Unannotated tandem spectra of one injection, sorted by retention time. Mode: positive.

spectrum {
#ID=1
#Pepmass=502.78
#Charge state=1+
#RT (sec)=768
Product m/z  Abund
95.18  0.07
109.21  0.06
123.24  0.06
167.24  0.05
378.53  0.05
461.76  0.09
470.72  0.19
471.72  0.06
485.77  0.06
502.78  1.00
}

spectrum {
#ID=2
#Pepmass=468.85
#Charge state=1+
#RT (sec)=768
Product m/z  Abund
89.15  0.65
130.22  0.05
133.22  0.49
177.29  0.17
195.32  0.04
239.39  0.04
283.46  1.00
284.46  0.13
451.81  0.04
468.85  0.04
}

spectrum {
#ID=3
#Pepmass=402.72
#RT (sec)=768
Product m/z  Abund
109.21  0.06
111.12  0.05
129.15  1.00
139.14  0.25
157.17  0.53
185.26  0.69
213.29  0.06
217.25  0.16
259.41  0.22
273.37  0.05
}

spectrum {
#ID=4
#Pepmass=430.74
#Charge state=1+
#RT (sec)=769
Product m/z  Abund
289.50  0.24
303.53  0.15
321.56  0.22
331.56  1.00
332.56  0.19
349.58  0.14
363.61  0.68
364.62  0.15
381.64  0.21
430.75  0.92
}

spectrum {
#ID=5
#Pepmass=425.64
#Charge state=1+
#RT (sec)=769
Product m/z  Abund
89.15  0.23
90.15  0.05
133.22  0.17
134.22  0.06
239.39  0.28
240.39  0.23
281.41  0.07
365.56  0.20
366.56  0.03
425.64  1.00
}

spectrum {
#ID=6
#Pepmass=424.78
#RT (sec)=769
Product m/z  Abund
89.15  0.57
133.22  0.44
134.22  0.02
151.25  0.04
177.29  0.07
195.32  0.05
239.39  1.00
240.39  0.09
365.56  0.09
407.74  0.03
}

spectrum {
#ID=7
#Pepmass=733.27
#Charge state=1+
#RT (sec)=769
Product m/z  Abund
89.15  1.00
133.22  0.95
173.55  0.19
177.29  0.26
221.36  0.10
547.88  0.30
548.88  0.13
716.23  0.30
717.24  0.18
733.28  0.75
}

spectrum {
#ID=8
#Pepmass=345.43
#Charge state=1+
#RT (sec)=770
Product m/z  Abund
113.17  0.04
153.21  0.09
173.54  0.06
233.36  0.03
251.39  0.05
330.39  0.04
345.43  1.00
345.55  0.07
345.58  0.11
345.62  0.03
}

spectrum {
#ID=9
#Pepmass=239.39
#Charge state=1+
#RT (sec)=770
Product m/z  Abund
55.11  0.07
89.15  1.00
133.22  0.50
146.85  0.07
173.54  0.14
179.28  0.07
198.31  0.07
239.36  0.11
239.42  0.07
239.44  0.10
}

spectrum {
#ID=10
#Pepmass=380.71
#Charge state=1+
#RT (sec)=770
Product m/z  Abund
89.15  0.47
107.18  0.04
117.17  0.03
130.22  0.05
133.22  0.28
151.25  0.06
177.29  0.06
195.32  1.00
196.32  0.07
380.63  0.03
}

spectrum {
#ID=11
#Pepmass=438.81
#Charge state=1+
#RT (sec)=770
Product m/z  Abund
71.16  0.11
85.19  0.08
89.15  0.62
109.21  0.06
133.22  0.54
177.29  0.09
239.39  1.00
240.39  0.08
421.77  0.27
438.73  0.07
}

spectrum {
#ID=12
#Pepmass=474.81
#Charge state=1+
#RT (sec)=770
Product m/z  Abund
95.18  0.20
109.21  0.15
241.38  0.26
255.41  0.34
269.44  0.27
375.66  0.17
393.65  0.29
407.72  0.17
425.71  0.25
474.82  1.00
}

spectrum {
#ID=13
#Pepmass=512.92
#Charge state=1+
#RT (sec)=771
Product m/z  Abund
89.15  0.73
130.22  0.07
133.22  0.70
177.29  0.18
239.39  0.05
283.46  0.06
327.53  1.00
328.53  0.19
495.88  0.06
512.92  0.14
}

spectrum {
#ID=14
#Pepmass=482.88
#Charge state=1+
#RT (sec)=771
Product m/z  Abund
71.16  0.08
89.15  0.79
133.22  0.57
173.54  0.08
177.29  0.21
283.46  1.00
284.46  0.15
465.84  0.23
466.85  0.09
482.88  0.08
}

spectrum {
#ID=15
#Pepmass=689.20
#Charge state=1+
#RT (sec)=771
Product m/z  Abund
87.13  0.10
89.15  1.00
133.22  0.77
177.29  0.26
257.50  0.09
503.81  0.31
504.81  0.09
672.16  0.22
673.17  0.15
689.20  0.56
}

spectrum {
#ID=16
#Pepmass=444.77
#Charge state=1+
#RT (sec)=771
Product m/z  Abund
95.18  0.30
109.21  0.33
243.40  0.34
335.59  0.38
345.58  0.56
363.61  1.00
377.64  0.77
395.67  0.47
413.70  0.51
444.78  0.39
}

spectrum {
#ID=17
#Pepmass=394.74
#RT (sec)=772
Product m/z  Abund
71.16  0.20
85.19  0.14
87.13  0.26
89.15  0.61
133.22  0.33
151.25  0.08
177.29  0.08
195.32  1.00
377.70  0.35
394.66  0.39
}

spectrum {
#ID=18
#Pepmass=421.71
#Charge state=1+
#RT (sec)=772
Product m/z  Abund
71.16  0.05
89.15  0.11
95.18  0.06
109.21  0.12
133.22  0.07
255.48  0.05
389.65  0.14
403.68  0.05
421.67  0.22
421.71  1.00
}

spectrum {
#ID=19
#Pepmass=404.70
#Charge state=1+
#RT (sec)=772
Product m/z  Abund
89.15  0.14
133.22  0.10
149.28  0.07
167.31  0.04
239.39  0.10
271.46  1.00
272.46  0.15
299.52  0.10
301.50  0.06
357.62  0.04
}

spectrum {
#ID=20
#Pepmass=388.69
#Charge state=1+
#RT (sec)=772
Product m/z  Abund
81.15  0.19
101.16  0.42
109.21  0.40
129.18  0.21
149.17  0.26
199.33  1.00
217.36  0.23
231.39  0.22
245.42  0.19
349.58  0.28
}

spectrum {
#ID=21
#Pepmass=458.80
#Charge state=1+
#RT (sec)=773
Product m/z  Abund
95.18  0.28
109.21  0.23
173.55  0.21
331.59  0.51
359.61  0.72
377.64  1.00
378.65  0.23
391.67  0.80
409.70  0.55
458.72  0.22
}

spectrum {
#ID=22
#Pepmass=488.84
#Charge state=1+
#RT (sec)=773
Product m/z  Abund
81.15  0.70
95.18  0.96
107.19  0.70
109.21  1.00
121.22  0.89
135.25  0.61
173.54  0.84
393.69  0.82
421.75  1.00
439.74  0.97
}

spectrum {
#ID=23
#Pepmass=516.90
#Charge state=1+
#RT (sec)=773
Product m/z  Abund
81.15  0.48
95.18  0.68
109.21  0.75
119.20  0.50
121.22  0.49
193.31  0.49
359.56  0.71
417.71  0.50
516.81  1.00
516.85  0.49
}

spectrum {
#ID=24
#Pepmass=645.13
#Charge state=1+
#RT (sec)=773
Product m/z  Abund
85.19  0.11
89.15  1.00
130.22  0.10
133.22  0.81
177.29  0.29
257.50  0.11
459.74  0.32
628.09  0.38
629.09  0.17
645.13  0.70
}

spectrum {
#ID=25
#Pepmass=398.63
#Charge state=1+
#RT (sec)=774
Product m/z  Abund
95.18  0.13
109.21  0.10
121.22  0.08
149.17  0.08
163.31  0.10
164.23  0.07
354.59  0.33
355.60  0.07
380.60  0.22
398.63  1.00
}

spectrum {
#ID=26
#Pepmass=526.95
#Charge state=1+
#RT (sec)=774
Product m/z  Abund
71.16  0.09
89.15  0.83
133.22  0.86
134.22  0.07
177.29  0.26
327.53  1.00
328.53  0.23
509.91  0.23
510.91  0.12
526.95  0.21
}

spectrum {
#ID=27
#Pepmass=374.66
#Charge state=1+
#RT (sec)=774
Product m/z  Abund
95.18  0.07
111.15  0.13
237.46  0.17
265.48  0.18
275.47  0.11
293.50  0.36
294.51  0.07
311.53  1.00
312.53  0.19
325.56  0.22
}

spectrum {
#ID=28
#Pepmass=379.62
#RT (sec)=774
Product m/z  Abund
71.16  0.02
89.15  0.45
107.18  0.03
133.22  0.27
151.25  0.06
177.29  0.05
195.32  1.00
363.67  0.05
379.62  0.62
379.66  0.02
}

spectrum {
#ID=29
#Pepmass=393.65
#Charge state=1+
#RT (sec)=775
Product m/z  Abund
71.16  0.03
85.19  0.02
87.13  0.02
89.15  0.09
133.22  0.06
173.54  0.02
195.32  0.17
377.70  0.09
393.65  1.00
393.68  0.02
}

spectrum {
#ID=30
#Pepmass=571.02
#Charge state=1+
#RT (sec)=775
Product m/z  Abund
87.13  0.08
89.15  1.00
133.22  0.84
177.29  0.27
327.53  0.06
371.60  0.90
372.60  0.24
553.98  0.15
554.98  0.06
571.02  0.34
}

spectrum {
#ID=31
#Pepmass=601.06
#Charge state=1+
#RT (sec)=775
Product m/z  Abund
85.19  0.13
89.15  1.00
130.22  0.09
133.22  0.79
177.29  0.26
257.50  0.11
415.67  0.33
584.02  0.41
585.02  0.20
601.06  0.47
}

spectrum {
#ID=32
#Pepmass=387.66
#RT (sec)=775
Product m/z  Abund
81.15  0.29
95.18  0.42
109.21  0.23
261.48  0.41
279.51  0.23
289.50  0.51
293.54  1.00
307.53  0.72
325.56  0.49
339.59  0.73
}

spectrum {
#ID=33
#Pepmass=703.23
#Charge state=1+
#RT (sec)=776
Product m/z  Abund
87.13  0.10
89.15  1.00
131.20  0.06
133.22  0.83
134.22  0.08
177.29  0.31
503.81  0.66
504.81  0.23
686.19  0.08
703.24  0.39
}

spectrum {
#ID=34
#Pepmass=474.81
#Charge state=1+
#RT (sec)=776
Product m/z  Abund
95.18  0.36
109.21  0.29
227.35  0.30
241.38  0.29
375.66  0.59
393.65  1.00
407.72  0.32
425.71  0.55
474.72  0.27
474.82  0.29
}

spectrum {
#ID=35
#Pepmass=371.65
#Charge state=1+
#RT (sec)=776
Product m/z  Abund
81.15  0.58
95.18  0.88
109.21  0.47
121.22  0.36
123.24  0.40
289.50  0.57
305.55  1.00
307.53  0.49
323.58  0.52
325.56  0.42
}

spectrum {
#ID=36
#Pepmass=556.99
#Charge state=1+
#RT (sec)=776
Product m/z  Abund
85.19  0.13
89.15  1.00
90.15  0.19
133.22  0.66
134.22  0.20
177.29  0.20
371.60  0.14
372.60  0.19
540.96  0.57
541.96  0.24
}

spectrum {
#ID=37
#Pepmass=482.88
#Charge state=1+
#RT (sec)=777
Product m/z  Abund
71.16  0.09
85.19  0.06
89.15  0.78
133.22  0.62
177.29  0.21
283.46  1.00
284.46  0.14
465.84  0.24
466.84  0.11
482.88  0.08
}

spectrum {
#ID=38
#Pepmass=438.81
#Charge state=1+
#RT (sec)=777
Product m/z  Abund
71.16  0.11
85.19  0.07
89.15  0.59
133.22  0.53
177.29  0.09
195.32  0.06
239.39  1.00
240.39  0.08
421.77  0.34
422.77  0.07
}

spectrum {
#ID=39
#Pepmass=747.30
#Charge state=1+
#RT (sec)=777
Product m/z  Abund
87.13  0.08
89.15  1.00
130.22  0.10
133.22  0.80
173.54  0.21
177.29  0.31
221.36  0.08
547.88  0.68
548.88  0.17
747.31  0.63
}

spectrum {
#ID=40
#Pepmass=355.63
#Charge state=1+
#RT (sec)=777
Product m/z  Abund
69.14  0.13
81.15  0.10
95.18  0.21
121.22  0.12
287.52  0.10
305.55  0.46
306.55  0.12
323.58  0.10
355.60  0.20
355.63  1.00
}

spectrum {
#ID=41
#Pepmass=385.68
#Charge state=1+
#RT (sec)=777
Product m/z  Abund
81.15  0.34
83.17  0.25
95.18  0.52
109.21  0.40
121.22  0.21
123.24  0.27
137.27  0.19
305.51  0.22
337.61  0.20
385.68  1.00
}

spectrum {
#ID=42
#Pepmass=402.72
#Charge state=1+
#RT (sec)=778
Product m/z  Abund
95.18  0.48
109.21  0.43
123.24  0.46
187.32  0.46
201.35  0.41
303.53  0.40
307.57  0.93
321.56  0.38
335.59  0.40
353.62  1.00
}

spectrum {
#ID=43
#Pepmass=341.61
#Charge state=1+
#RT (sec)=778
Product m/z  Abund
81.15  0.09
83.17  0.08
95.18  0.09
109.21  0.08
121.22  0.08
263.50  0.23
291.52  1.00
292.52  0.20
341.60  0.43
341.74  0.11
}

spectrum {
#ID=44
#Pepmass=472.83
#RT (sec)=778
Product m/z  Abund
81.15  0.60
95.18  0.72
109.21  0.65
121.22  0.43
315.49  0.61
345.62  0.62
373.64  0.52
391.67  0.84
405.70  0.52
423.73  1.00
}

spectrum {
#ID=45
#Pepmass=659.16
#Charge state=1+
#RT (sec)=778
Product m/z  Abund
87.13  0.09
89.15  1.00
130.21  0.09
133.22  1.00
173.54  0.11
177.29  0.31
459.74  0.77
460.74  0.19
642.12  0.07
659.16  0.50
}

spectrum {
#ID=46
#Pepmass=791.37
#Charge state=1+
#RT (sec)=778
Product m/z  Abund
87.13  0.10
89.15  0.74
131.20  0.07
133.22  1.00
173.54  0.27
177.29  0.38
221.36  0.08
591.95  0.64
592.95  0.31
791.37  0.55
}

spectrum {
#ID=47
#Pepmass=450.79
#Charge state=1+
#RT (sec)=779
Product m/z  Abund
71.16  0.06
89.15  0.16
133.22  0.09
201.31  0.05
215.34  1.00
216.35  0.08
243.40  0.39
289.45  0.19
450.74  0.12
450.77  0.10
}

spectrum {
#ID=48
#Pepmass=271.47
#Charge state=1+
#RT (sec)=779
Product m/z  Abund
58.12  0.22
159.27  0.05
173.54  0.11
187.30  0.27
225.35  0.05
230.48  0.78
271.40  0.13
271.44  0.13
271.47  1.00
271.59  0.29
}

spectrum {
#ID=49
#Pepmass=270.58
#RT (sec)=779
Product m/z  Abund
58.12  0.13
109.21  0.07
158.35  0.13
173.53  0.13
173.54  0.42
173.55  0.15
187.30  0.19
230.48  0.36
270.55  0.16
270.58  1.00
}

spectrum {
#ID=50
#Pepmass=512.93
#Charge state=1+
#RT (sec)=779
Product m/z  Abund
71.16  0.15
85.19  0.15
89.15  1.00
133.22  0.80
173.54  0.12
177.29  0.26
327.53  0.55
495.88  0.58
496.88  0.27
512.92  0.25
}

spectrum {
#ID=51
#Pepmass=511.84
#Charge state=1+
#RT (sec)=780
Product m/z  Abund
71.16  0.12
85.19  0.10
89.15  1.00
133.22  0.85
177.29  0.23
257.50  0.08
283.46  0.08
301.57  0.07
327.53  0.77
495.88  0.66
}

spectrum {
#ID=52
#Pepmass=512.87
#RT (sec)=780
Product m/z  Abund
71.16  0.12
89.15  1.00
133.22  0.81
177.29  0.26
327.53  0.74
328.53  0.12
495.88  0.54
496.88  0.14
512.92  0.24
513.01  0.15
}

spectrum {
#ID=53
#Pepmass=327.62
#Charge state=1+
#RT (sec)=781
Product m/z  Abund
71.13  1.00
71.16  0.04
72.12  0.57
89.16  0.49
95.18  0.04
173.54  0.05
282.56  0.39
299.60  0.06
327.63  0.11
327.71  0.10
}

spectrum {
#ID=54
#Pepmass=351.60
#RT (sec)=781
Product m/z  Abund
69.14  0.07
89.15  0.12
151.23  0.07
151.25  0.16
235.40  0.08
249.43  0.14
291.52  0.48
292.53  0.06
319.54  1.00
320.55  0.19
}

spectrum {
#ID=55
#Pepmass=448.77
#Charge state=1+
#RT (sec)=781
Product m/z  Abund
127.20  0.17
157.28  0.60
171.31  1.00
213.36  0.60
241.42  0.17
243.40  0.62
257.43  0.57
269.44  0.19
271.46  0.10
448.76  0.23
}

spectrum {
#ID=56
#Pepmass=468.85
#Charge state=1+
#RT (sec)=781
Product m/z  Abund
71.16  0.17
85.19  0.15
89.15  1.00
130.22  0.10
133.22  0.61
177.29  0.20
257.50  0.10
283.46  0.50
451.81  0.73
452.81  0.20
}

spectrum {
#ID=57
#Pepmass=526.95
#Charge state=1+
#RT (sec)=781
Product m/z  Abund
89.15  0.71
133.22  0.71
134.22  0.06
173.54  0.05
177.29  0.18
283.46  0.05
327.53  1.00
328.53  0.21
509.91  0.06
526.95  0.16
}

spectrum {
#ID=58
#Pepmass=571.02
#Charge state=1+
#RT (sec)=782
Product m/z  Abund
89.15  0.99
133.22  0.83
134.22  0.06
177.29  0.25
327.53  0.05
371.60  1.00
372.60  0.23
553.98  0.07
554.98  0.05
571.02  0.30
}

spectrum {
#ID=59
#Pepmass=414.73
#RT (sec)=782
Product m/z  Abund
95.18  0.41
109.21  0.34
121.22  0.31
149.28  0.35
173.54  0.38
175.27  0.41
333.57  0.47
347.60  0.36
365.63  0.46
373.60  1.00
}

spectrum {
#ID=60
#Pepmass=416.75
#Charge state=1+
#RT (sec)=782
Product m/z  Abund
69.14  0.41
201.31  1.00
203.33  0.40
277.49  0.52
287.49  0.48
305.51  0.45
319.54  0.45
377.64  0.79
387.66  0.73
401.61  0.48
}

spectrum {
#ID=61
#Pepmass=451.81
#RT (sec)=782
Product m/z  Abund
71.16  0.08
89.15  0.76
109.21  0.10
133.22  0.49
177.29  0.08
239.39  1.00
317.51  0.09
407.74  0.07
451.69  0.10
451.75  0.45
}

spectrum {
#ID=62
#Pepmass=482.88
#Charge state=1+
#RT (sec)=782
Product m/z  Abund
89.15  0.60
130.22  0.06
133.22  0.47
177.29  0.15
195.32  0.04
239.39  0.04
283.46  1.00
284.46  0.15
465.84  0.07
482.88  0.06
}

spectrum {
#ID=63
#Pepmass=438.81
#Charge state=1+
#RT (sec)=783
Product m/z  Abund
89.15  0.77
90.15  0.14
95.18  0.08
109.21  0.08
133.22  0.58
134.22  0.20
177.29  0.10
239.39  1.00
240.39  0.70
422.78  0.14
}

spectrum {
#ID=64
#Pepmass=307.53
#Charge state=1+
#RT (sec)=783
Product m/z  Abund
69.14  0.45
81.15  0.66
83.17  0.29
95.18  0.70
109.21  0.61
121.22  0.35
123.24  0.37
135.25  0.31
307.53  1.00
307.57  0.36
}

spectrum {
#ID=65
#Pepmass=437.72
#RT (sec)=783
Product m/z  Abund
71.16  0.05
89.15  0.48
109.21  0.03
133.22  0.44
151.25  0.04
177.29  0.08
195.32  0.03
239.39  1.00
421.77  0.13
437.72  0.24
}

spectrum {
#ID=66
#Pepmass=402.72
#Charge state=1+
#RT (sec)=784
Product m/z  Abund
81.15  0.20
95.18  0.25
275.51  0.17
293.54  0.20
303.53  0.52
307.57  0.47
321.56  1.00
322.57  0.19
353.62  0.77
354.62  0.18
}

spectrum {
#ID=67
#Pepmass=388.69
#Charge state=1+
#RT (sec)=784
Product m/z  Abund
95.18  0.11
215.34  0.09
237.46  0.10
279.51  0.17
289.50  0.25
307.53  1.00
308.54  0.20
325.56  0.64
326.56  0.14
339.59  0.33
}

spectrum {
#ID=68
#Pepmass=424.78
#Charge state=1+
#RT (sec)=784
Product m/z  Abund
71.16  0.21
85.19  0.15
89.15  0.93
130.22  0.10
133.22  0.59
177.29  0.15
239.39  0.52
257.50  0.08
407.74  1.00
408.74  0.19
}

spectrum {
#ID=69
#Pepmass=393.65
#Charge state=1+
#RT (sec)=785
Product m/z  Abund
71.16  0.04
89.15  0.25
107.18  0.03
133.22  0.16
173.55  0.03
195.32  0.48
363.67  0.06
377.70  0.08
393.65  1.00
393.69  0.06
}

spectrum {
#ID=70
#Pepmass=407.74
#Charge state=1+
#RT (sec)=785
Product m/z  Abund
71.16  0.07
85.19  0.04
89.15  0.27
133.22  0.14
195.32  0.13
215.34  0.07
216.35  0.06
239.39  0.06
363.67  0.06
407.68  1.00
}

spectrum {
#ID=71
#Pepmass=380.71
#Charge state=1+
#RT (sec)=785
Product m/z  Abund
71.16  0.26
85.19  0.18
89.15  1.00
130.22  0.10
133.22  0.47
151.25  0.07
177.29  0.13
195.32  0.58
363.67  0.97
364.67  0.24
}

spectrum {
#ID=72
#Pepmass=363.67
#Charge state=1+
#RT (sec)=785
Product m/z  Abund
71.16  0.25
85.19  0.17
89.15  1.00
90.15  0.03
107.18  0.04
133.22  0.39
151.25  0.08
177.29  0.09
195.32  0.36
363.67  0.17
}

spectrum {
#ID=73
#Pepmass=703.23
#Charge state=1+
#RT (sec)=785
Product m/z  Abund
87.13  0.09
89.15  1.00
133.22  0.85
134.22  0.05
177.29  0.25
221.36  0.06
459.74  0.05
503.81  0.63
504.81  0.19
703.23  0.39
}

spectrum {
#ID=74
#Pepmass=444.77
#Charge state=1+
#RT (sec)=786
Product m/z  Abund
303.53  0.30
317.56  0.16
335.59  0.22
345.58  1.00
346.59  0.19
363.61  0.13
377.64  0.72
378.65  0.15
395.67  0.20
444.78  0.13
}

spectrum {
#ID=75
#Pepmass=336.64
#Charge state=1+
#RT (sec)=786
Product m/z  Abund
71.16  0.26
85.19  0.21
89.15  1.00
107.18  0.05
130.22  0.10
133.22  0.31
151.25  0.91
152.25  0.04
319.60  0.50
320.61  0.10
}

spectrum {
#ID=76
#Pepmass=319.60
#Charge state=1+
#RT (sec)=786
Product m/z  Abund
71.16  0.33
85.19  0.18
89.15  1.00
90.15  0.03
107.18  0.04
130.22  0.02
133.22  0.21
151.25  0.44
279.37  0.02
319.60  0.03
}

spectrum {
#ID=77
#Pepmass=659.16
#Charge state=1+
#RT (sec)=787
Product m/z  Abund
87.13  0.07
89.15  1.00
131.20  0.04
133.22  0.95
134.22  0.07
177.29  0.31
221.36  0.06
459.74  0.90
460.74  0.21
659.16  0.46
}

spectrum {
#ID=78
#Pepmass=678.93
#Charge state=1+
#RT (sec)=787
Product m/z  Abund
149.17  1.00
150.18  0.07
173.55  0.17
203.27  0.05
221.30  0.07
387.49  0.18
589.76  0.08
661.88  0.10
662.89  0.07
679.03  0.05
}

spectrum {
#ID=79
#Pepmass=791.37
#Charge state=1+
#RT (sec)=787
Product m/z  Abund
87.13  0.12
89.15  0.79
130.22  0.10
133.22  1.00
173.54  0.10
173.55  0.18
177.29  0.34
591.94  0.86
592.95  0.37
791.37  0.63
}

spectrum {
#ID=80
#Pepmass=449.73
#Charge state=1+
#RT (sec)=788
Product m/z  Abund
95.18  0.08
109.21  0.06
173.54  0.07
173.55  0.08
201.31  0.08
227.43  0.10
241.38  0.06
408.68  0.18
449.73  0.80
449.77  1.00
}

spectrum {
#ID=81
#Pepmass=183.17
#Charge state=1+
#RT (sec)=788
Product m/z  Abund
57.00  0.22
59.99  0.27
91.04  0.15
101.06  0.23
114.08  1.00
119.09  0.76
132.11  0.11
142.12  0.53
155.14  0.19
173.54  0.13
}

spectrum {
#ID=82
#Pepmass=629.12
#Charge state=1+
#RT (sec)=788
Product m/z  Abund
87.13  0.09
89.15  0.91
95.18  0.08
133.22  1.00
173.54  0.44
177.29  0.32
373.61  0.08
415.67  0.90
416.67  0.16
629.12  0.41
}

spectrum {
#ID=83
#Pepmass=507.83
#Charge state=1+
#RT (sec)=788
Product m/z  Abund
95.18  0.08
121.22  0.08
133.23  0.07
173.54  0.10
173.55  0.10
229.37  0.19
459.73  0.06
467.74  0.09
507.83  1.00
507.87  0.73
}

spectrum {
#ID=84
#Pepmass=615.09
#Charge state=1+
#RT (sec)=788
Product m/z  Abund
87.13  0.06
89.15  0.92
130.22  0.08
133.22  0.86
177.29  0.26
221.36  0.06
327.53  0.05
415.67  1.00
416.67  0.21
615.09  0.42
}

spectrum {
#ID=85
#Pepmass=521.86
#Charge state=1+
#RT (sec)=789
Product m/z  Abund
95.18  0.11
121.22  0.10
173.54  0.45
473.76  0.20
473.79  0.10
481.77  0.12
521.80  0.14
521.83  0.13
521.86  1.00
521.90  0.26
}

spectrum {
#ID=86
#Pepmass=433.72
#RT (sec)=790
Product m/z  Abund
95.18  0.12
105.17  0.09
109.21  0.09
173.54  0.40
283.56  0.08
392.67  0.09
401.67  0.08
433.67  0.14
433.72  1.00
433.76  0.28
}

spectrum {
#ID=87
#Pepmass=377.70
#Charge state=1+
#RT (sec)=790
Product m/z  Abund
71.16  0.27
85.19  0.18
89.15  1.00
109.21  0.16
133.22  0.50
151.25  0.19
173.54  0.18
195.32  0.80
227.43  0.29
377.64  0.68
}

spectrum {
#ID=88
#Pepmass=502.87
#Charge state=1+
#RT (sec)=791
Product m/z  Abund
95.18  0.83
109.21  0.70
119.20  0.75
151.22  1.00
165.25  0.74
173.54  0.78
183.28  0.69
215.34  0.81
221.37  0.84
285.49  0.70
}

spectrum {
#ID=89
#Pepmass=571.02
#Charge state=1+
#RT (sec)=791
Product m/z  Abund
89.15  0.87
130.22  0.08
133.22  0.78
134.22  0.06
177.29  0.25
283.46  0.05
327.53  0.05
371.60  1.00
372.60  0.25
571.02  0.25
}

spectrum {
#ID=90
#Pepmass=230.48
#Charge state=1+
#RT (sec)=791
Product m/z  Abund
57.13  0.10
58.12  0.79
61.19  0.05
62.12  0.07
94.96  0.05
173.53  0.10
173.54  0.30
173.55  0.12
230.38  0.06
230.48  1.00
}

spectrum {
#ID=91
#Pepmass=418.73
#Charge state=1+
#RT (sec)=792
Product m/z  Abund
83.17  0.23
97.20  0.21
125.22  0.38
189.30  0.57
203.33  1.00
217.36  0.27
231.39  0.26
245.42  0.46
259.45  0.36
387.66  0.42
}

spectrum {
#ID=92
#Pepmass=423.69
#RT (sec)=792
Product m/z  Abund
89.15  0.21
133.22  0.17
173.54  0.03
177.29  0.03
239.39  0.38
407.74  0.06
423.41  0.36
423.62  0.06
423.69  1.00
423.73  0.13
}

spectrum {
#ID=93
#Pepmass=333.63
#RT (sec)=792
Product m/z  Abund
71.16  0.57
85.19  0.41
89.15  1.00
133.22  0.19
151.25  0.71
165.22  0.20
301.52  0.12
333.57  0.11
333.61  0.17
333.66  0.10
}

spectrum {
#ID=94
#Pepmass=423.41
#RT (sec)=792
Product m/z  Abund
87.13  0.02
127.24  0.02
173.54  0.03
239.39  0.02
247.39  0.02
391.67  0.03
423.41  0.52
423.62  0.08
423.69  1.00
423.73  0.14
}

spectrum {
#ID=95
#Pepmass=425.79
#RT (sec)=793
Product m/z  Abund
89.15  0.64
90.15  0.13
109.21  0.12
133.22  0.38
239.39  0.58
240.39  0.50
343.47  0.26
408.74  0.13
425.41  1.00
425.71  0.33
}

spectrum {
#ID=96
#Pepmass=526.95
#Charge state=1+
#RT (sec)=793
Product m/z  Abund
89.15  0.62
130.22  0.06
133.22  0.67
134.22  0.04
177.29  0.18
239.39  0.04
283.46  0.06
327.53  1.00
328.53  0.21
526.95  0.14
}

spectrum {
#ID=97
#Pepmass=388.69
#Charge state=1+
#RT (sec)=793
Product m/z  Abund
95.18  0.13
111.15  0.20
251.49  0.26
279.51  0.29
289.50  0.25
307.53  0.87
308.54  0.19
325.56  1.00
326.56  0.22
339.59  0.36
}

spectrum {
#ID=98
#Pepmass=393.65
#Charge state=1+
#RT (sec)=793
Product m/z  Abund
69.14  0.07
71.16  0.04
89.15  0.43
117.17  0.14
133.22  0.25
151.25  0.05
177.29  0.06
195.32  1.00
377.70  0.08
393.65  0.69
}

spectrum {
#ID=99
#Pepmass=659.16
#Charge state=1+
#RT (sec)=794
Product m/z  Abund
87.13  0.07
89.15  0.92
130.22  0.09
133.22  0.95
177.29  0.31
221.36  0.06
415.67  0.07
459.74  1.00
460.74  0.22
659.16  0.56
}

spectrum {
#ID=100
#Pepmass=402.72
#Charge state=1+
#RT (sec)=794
Product m/z  Abund
81.15  0.35
95.18  0.49
109.21  0.28
275.51  0.39
293.54  0.28
303.53  0.63
307.57  1.00
321.56  0.85
339.59  0.52
353.62  0.77
}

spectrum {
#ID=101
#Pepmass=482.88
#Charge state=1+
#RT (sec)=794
Product m/z  Abund
89.15  0.61
130.22  0.06
133.22  0.50
177.29  0.15
195.32  0.04
239.39  0.04
283.46  1.00
284.46  0.13
465.84  0.04
482.88  0.05
}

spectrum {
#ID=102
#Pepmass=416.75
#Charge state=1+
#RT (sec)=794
Product m/z  Abund
81.15  0.32
95.18  0.41
123.24  0.33
201.35  0.38
307.57  0.36
317.56  0.46
321.60  0.75
335.59  0.50
349.62  0.36
367.65  1.00
}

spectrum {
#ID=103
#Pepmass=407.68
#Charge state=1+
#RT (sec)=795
Product m/z  Abund
69.14  0.06
71.16  0.04
87.13  0.03
89.15  0.12
129.22  0.09
133.22  0.09
149.17  0.09
195.32  0.22
407.68  1.00
407.72  0.04
}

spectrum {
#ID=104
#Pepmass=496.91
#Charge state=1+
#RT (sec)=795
Product m/z  Abund
89.15  0.63
133.22  0.52
173.54  0.08
177.29  0.15
239.39  0.04
283.46  1.00
284.46  0.14
479.87  0.05
496.83  0.10
496.91  0.08
}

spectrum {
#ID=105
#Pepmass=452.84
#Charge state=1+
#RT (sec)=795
Product m/z  Abund
87.13  0.08
89.15  0.52
133.22  0.44
151.25  0.05
177.29  0.07
195.32  0.04
239.39  1.00
240.39  0.10
435.80  0.06
452.84  0.07
}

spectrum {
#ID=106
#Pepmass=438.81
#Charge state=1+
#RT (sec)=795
Product m/z  Abund
89.15  0.46
130.22  0.05
133.22  0.40
151.25  0.04
177.29  0.07
195.32  0.04
239.39  1.00
240.39  0.08
421.77  0.03
}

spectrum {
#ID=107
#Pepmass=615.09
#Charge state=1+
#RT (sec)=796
Product m/z  Abund
89.15  1.00
133.22  0.90
134.22  0.06
173.54  0.05
177.29  0.29
221.36  0.06
371.60  0.06
415.67  0.90
416.67  0.19
615.09  0.44
}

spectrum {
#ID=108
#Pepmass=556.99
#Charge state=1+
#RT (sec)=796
Product m/z  Abund
89.15  1.00
130.22  0.12
133.22  0.93
134.22  0.08
173.54  0.15
177.29  0.28
371.60  0.97
372.60  0.25
539.95  0.10
556.99  0.25
}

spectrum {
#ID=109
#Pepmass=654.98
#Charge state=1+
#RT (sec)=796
Product m/z  Abund
173.55  0.09
337.36  0.16
393.48  0.16
469.58  0.05
525.70  0.34
526.71  0.13
581.82  1.00
582.82  0.30
637.94  0.99
638.94  0.44
}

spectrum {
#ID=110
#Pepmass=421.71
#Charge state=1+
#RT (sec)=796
Product m/z  Abund
87.13  0.02
89.15  0.23
95.18  0.02
133.22  0.17
151.25  0.02
177.29  0.03
195.32  0.09
239.39  0.20
421.71  1.00
421.74  0.05
}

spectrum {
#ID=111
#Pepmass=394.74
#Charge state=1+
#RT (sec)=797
Product m/z  Abund
89.15  0.47
107.18  0.04
130.22  0.05
133.22  0.30
151.25  0.06
177.29  0.06
195.32  1.00
196.32  0.08
}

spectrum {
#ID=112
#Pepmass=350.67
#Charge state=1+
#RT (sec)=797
Product m/z  Abund
71.16  0.06
89.15  0.60
107.18  0.04
117.17  0.25
130.22  0.06
133.22  0.11
151.25  1.00
152.25  0.06
179.27  0.07
291.56  0.05
}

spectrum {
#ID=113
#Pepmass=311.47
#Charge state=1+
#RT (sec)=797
Product m/z  Abund
109.21  0.04
135.18  0.58
161.26  1.00
162.26  0.05
173.55  0.03
177.23  0.11
203.31  0.04
255.35  0.03
311.47  0.83
311.51  0.05
}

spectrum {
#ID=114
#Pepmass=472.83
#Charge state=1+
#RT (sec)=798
Product m/z  Abund
109.21  0.12
191.37  0.11
222.26  0.24
236.29  0.92
237.29  0.15
380.60  0.09
391.67  0.14
405.70  0.11
440.68  1.00
441.68  0.53
}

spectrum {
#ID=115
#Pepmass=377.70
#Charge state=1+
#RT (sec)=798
Product m/z  Abund
87.13  0.14
89.15  0.87
107.18  0.06
130.22  0.10
133.22  0.47
151.25  0.11
177.29  0.08
195.32  1.00
196.32  0.06
377.64  0.10
}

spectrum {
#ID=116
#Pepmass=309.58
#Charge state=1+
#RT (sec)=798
Product m/z  Abund
69.14  0.07
81.15  0.04
83.17  0.09
95.18  0.05
97.20  0.04
109.21  0.08
121.22  0.04
135.18  0.61
161.26  1.00
177.23  0.13
}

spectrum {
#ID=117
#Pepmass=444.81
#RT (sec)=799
Product m/z  Abund
81.15  0.03
95.18  0.06
109.21  0.06
173.54  0.06
287.48  0.04
377.64  0.04
377.68  0.04
403.68  0.04
427.74  0.05
444.78  1.00
}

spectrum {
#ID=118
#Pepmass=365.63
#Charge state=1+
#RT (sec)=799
Product m/z  Abund
87.13  0.09
89.15  0.11
95.18  0.09
151.25  0.08
249.43  0.28
263.46  0.36
305.55  0.47
306.55  0.12
333.57  1.00
334.58  0.21
}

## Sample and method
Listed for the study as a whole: Synechococcus, environmental samples
Acquired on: Orbitrap ID-X
Sample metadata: extract: PPL solid-phase extraction; method: Orbitrap ID-X, positive mode, MS2; material: marine dissolved organic matter
Study: DOM Interlab-LCMS 2021 - lab13
MassIVE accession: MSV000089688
